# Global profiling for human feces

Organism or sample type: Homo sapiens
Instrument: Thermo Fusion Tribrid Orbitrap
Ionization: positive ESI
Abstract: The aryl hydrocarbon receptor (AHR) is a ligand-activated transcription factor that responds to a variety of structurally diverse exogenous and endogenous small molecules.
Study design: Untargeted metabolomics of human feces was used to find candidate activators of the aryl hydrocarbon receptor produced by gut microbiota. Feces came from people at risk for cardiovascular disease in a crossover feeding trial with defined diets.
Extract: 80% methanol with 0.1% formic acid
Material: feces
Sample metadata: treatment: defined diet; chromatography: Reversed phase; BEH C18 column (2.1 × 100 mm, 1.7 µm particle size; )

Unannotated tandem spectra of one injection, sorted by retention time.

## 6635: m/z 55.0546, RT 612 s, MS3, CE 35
Major (above 30% of base peak): 51.023
Moderate (10-30%): 55.055

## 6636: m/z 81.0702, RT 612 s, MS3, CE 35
Major (above 30% of base peak): 53.039, 79.054, 81.070
Moderate (10-30%): 50.463, 77.039
Minor (below 10%): 57.572

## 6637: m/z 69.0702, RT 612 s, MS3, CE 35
Major (above 30% of base peak): 51.023, 65.039
Moderate (10-30%): 54.837

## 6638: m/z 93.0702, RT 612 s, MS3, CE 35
Major (above 30% of base peak): 77.039, 91.054
Moderate (10-30%): 51.023, 93.070

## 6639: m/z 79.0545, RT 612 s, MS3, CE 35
Major (above 30% of base peak): 77.039, 79.054
Moderate (10-30%): 51.023
Minor (below 10%): 65.039

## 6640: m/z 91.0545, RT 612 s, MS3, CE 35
Major (above 30% of base peak): 65.039, 91.054

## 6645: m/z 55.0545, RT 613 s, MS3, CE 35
Major (above 30% of base peak): 51.023
Moderate (10-30%): 55.055

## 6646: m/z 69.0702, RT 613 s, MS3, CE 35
Major (above 30% of base peak): 51.023, 51.544, 65.039

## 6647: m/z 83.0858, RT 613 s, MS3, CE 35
Major (above 30% of base peak): 55.054
Moderate (10-30%): 63.697

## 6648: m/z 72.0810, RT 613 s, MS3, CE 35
Major (above 30% of base peak): 72.081
Moderate (10-30%): 55.055, 56.050, 57.058, 70.065
Minor (below 10%): 57.271, 60.287

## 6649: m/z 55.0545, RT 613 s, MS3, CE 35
Major (above 30% of base peak): 51.430, 52.196

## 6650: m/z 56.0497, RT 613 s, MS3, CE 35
Major (above 30% of base peak): 50.616, 56.050
Moderate (10-30%): 51.771, 53.958

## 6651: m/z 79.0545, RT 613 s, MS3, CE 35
Major (above 30% of base peak): 51.023, 77.039, 79.054

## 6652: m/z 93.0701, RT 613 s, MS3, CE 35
Major (above 30% of base peak): 77.039, 91.054
Moderate (10-30%): 51.371, 58.335, 61.284, 90.197

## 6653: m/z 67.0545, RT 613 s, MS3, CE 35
Major (above 30% of base peak): 51.023, 59.054, 65.039, 67.055

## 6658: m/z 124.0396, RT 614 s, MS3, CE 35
Major (above 30% of base peak): 80.050, 124.039
Moderate (10-30%): 78.034, 96.044
Minor (below 10%): 53.039

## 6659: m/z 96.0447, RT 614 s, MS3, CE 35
Major (above 30% of base peak): 96.044
Moderate (10-30%): 78.034
Minor (below 10%): 68.049

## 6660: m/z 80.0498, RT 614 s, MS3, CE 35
Major (above 30% of base peak): 80.050
Moderate (10-30%): 53.039

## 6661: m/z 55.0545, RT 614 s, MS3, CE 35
Major (above 30% of base peak): 51.023

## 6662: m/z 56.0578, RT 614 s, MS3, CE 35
Major (above 30% of base peak): 51.384, 52.013, 52.778, 54.072

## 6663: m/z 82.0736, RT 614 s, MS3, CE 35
Major (above 30% of base peak): 51.812, 51.945, 52.238, 54.756, 56.659, 60.584, 61.873, 63.169, 64.151, 65.519, 65.712, 66.578, 70.897, 72.316, 76.652, 79.826

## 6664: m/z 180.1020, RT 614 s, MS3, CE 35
Major (above 30% of base peak): 120.081, 121.089, 138.091, 180.102
Moderate (10-30%): 110.097, 134.096, 136.113, 162.091, 178.283
Minor (below 10%): 107.073, 108.081, 135.105

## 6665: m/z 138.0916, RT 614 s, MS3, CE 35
Major (above 30% of base peak): 77.039, 94.066, 95.073, 110.097
Moderate (10-30%): 120.082

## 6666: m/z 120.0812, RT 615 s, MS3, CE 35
Major (above 30% of base peak): 120.081
Moderate (10-30%): 77.039, 91.054, 95.050, 105.058
Minor (below 10%): 51.666

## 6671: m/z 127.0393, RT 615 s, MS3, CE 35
Major (above 30% of base peak): 127.039
Moderate (10-30%): 53.039
Minor (below 10%): 63.363, 90.586

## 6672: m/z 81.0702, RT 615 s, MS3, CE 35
Major (above 30% of base peak): 53.039, 56.624, 58.073, 58.635, 59.419, 59.482, 61.830, 63.840, 68.003, 70.202, 77.326

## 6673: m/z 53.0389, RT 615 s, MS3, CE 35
Major (above 30% of base peak): 51.024

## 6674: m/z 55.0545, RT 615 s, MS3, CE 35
Major (above 30% of base peak): 51.360

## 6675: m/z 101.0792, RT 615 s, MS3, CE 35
Major (above 30% of base peak): 67.010, 73.823

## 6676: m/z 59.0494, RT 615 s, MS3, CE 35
Major (above 30% of base peak): 53.660, 53.909, 56.237, 56.860

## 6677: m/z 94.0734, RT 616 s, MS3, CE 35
Major (above 30% of base peak): 50.770, 50.929, 51.080, 51.702, 51.841, 52.451, 55.390, 55.669, 55.857, 58.400, 59.495, 65.879, 67.619, 74.122, 76.334, 77.039, 79.410, 79.891, 83.910, 87.989

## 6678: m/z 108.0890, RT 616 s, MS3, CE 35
Major (above 30% of base peak): 51.730, 52.644, 53.252, 59.848, 59.946, 69.688, 69.906, 70.656, 70.768, 76.612, 76.888, 76.905, 77.686, 77.696, 79.060, 79.968, 82.220, 83.134, 83.443, 91.845, 98.198, 105.354

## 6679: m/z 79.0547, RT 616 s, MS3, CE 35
Major (above 30% of base peak): 50.051, 50.215, 51.831, 52.517, 52.624, 54.295, 55.210, 61.050, 61.540, 66.022, 70.435, 70.637, 72.959, 76.940, 77.039

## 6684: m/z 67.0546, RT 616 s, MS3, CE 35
Major (above 30% of base peak): 50.374

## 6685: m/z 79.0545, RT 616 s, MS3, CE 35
Major (above 30% of base peak): 61.079, 77.039, 79.054

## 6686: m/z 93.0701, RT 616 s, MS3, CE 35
Major (above 30% of base peak): 64.375, 70.567, 77.040

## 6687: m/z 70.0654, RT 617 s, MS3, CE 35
Major (above 30% of base peak): 70.065
Minor (below 10%): 59.073

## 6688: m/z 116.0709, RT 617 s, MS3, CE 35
Major (above 30% of base peak): 69.428, 73.509

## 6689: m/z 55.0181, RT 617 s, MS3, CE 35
Major (above 30% of base peak): 50.596, 52.353, 52.945

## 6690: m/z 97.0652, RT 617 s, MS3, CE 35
Major (above 30% of base peak): 51.290, 51.872, 53.043, 54.834, 56.078, 59.054, 59.269, 59.312, 59.397, 64.240, 65.256, 66.629, 67.255, 68.087, 68.927, 74.089, 75.208, 79.380, 83.832, 85.814, 85.896, 90.482

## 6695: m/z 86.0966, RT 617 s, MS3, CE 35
Major (above 30% of base peak): 53.186, 53.377, 54.112, 55.874, 56.278, 56.940, 59.541, 59.948, 62.756, 66.514, 69.186, 69.324, 70.917, 71.915, 75.244, 75.566, 79.015, 80.713, 82.349, 82.423

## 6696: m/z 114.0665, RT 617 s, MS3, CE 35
Major (above 30% of base peak): 60.616, 63.895, 64.131, 64.139, 69.095, 69.630, 70.661, 73.384, 73.906, 78.292, 80.985, 90.102, 90.848, 91.662, 93.508, 96.926, 103.881, 103.897, 105.242, 109.344, 109.977, 110.314

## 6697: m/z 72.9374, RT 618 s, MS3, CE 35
Major (above 30% of base peak): 72.937

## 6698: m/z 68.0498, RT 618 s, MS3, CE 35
Major (above 30% of base peak): 50.755, 51.234, 51.269, 52.772, 52.815, 53.133, 55.545, 56.212, 57.164, 59.844, 60.160, 61.612, 62.920, 63.320, 65.146, 65.766

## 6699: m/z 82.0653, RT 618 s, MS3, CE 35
Major (above 30% of base peak): 55.054, 59.886, 72.064, 82.065

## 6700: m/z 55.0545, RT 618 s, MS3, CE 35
Major (above 30% of base peak): 50.718, 53.210

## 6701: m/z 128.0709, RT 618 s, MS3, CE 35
Major (above 30% of base peak): 50.189, 51.333, 53.371, 56.637, 62.394, 62.600, 65.178, 65.952, 71.353, 76.040, 78.496, 79.311, 85.175, 90.022, 91.993, 92.945, 95.460, 101.950, 108.955, 112.825, 115.655, 126.212

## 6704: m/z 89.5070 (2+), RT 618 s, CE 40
Major (above 30% of base peak): 72.937, 113.964
Moderate (10-30%): 55.935, 72.045, 77.999, 87.004, 178.285
Minor (below 10%): 53.690, 61.304, 64.815, 72.081, 99.949, 162.979, 168.560

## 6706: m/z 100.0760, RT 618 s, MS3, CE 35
Major (above 30% of base peak): 56.050, 100.076
Moderate (10-30%): 55.055
Minor (below 10%): 57.138, 62.868, 64.972, 66.555, 66.621

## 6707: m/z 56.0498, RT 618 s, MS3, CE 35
Major (above 30% of base peak): 53.112, 56.050
Moderate (10-30%): 54.334

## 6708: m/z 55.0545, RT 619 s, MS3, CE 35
Major (above 30% of base peak): 50.499, 52.193, 52.734

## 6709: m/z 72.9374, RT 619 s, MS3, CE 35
Major (above 30% of base peak): 52.531, 55.935, 72.938

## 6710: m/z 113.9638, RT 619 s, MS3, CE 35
Major (above 30% of base peak): 72.938
Moderate (10-30%): 65.500, 69.656

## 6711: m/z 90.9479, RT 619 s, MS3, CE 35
Major (above 30% of base peak): 50.387, 71.029, 89.234

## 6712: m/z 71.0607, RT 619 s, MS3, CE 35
Major (above 30% of base peak): 56.037, 64.980, 71.061

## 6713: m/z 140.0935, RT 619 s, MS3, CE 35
Major (above 30% of base peak): 51.411, 56.912, 67.804, 71.061, 84.664, 140.095

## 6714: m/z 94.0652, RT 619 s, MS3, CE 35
Major (above 30% of base peak): 51.593, 52.347, 62.769, 94.066

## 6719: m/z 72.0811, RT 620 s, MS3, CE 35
Major (above 30% of base peak): 72.081
Moderate (10-30%): 55.055, 56.050, 57.058, 70.065
Minor (below 10%): 53.632

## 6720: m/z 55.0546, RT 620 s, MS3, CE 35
Major (above 30% of base peak): 50.061, 50.749, 52.929

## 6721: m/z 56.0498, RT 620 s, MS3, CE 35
Major (above 30% of base peak): 53.166, 56.050

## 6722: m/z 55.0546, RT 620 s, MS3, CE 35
Major (above 30% of base peak): 51.024

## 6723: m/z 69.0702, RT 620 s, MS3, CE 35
Major (above 30% of base peak): 53.639, 54.750, 55.312, 56.161, 59.009, 59.240, 62.383, 63.938, 64.006, 66.287

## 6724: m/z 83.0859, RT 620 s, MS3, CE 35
Major (above 30% of base peak): 50.625, 53.785, 53.829, 54.532, 55.054, 55.494, 56.756, 58.032, 59.979, 61.970, 70.452, 77.426, 78.824, 79.230, 79.318, 80.496, 80.985
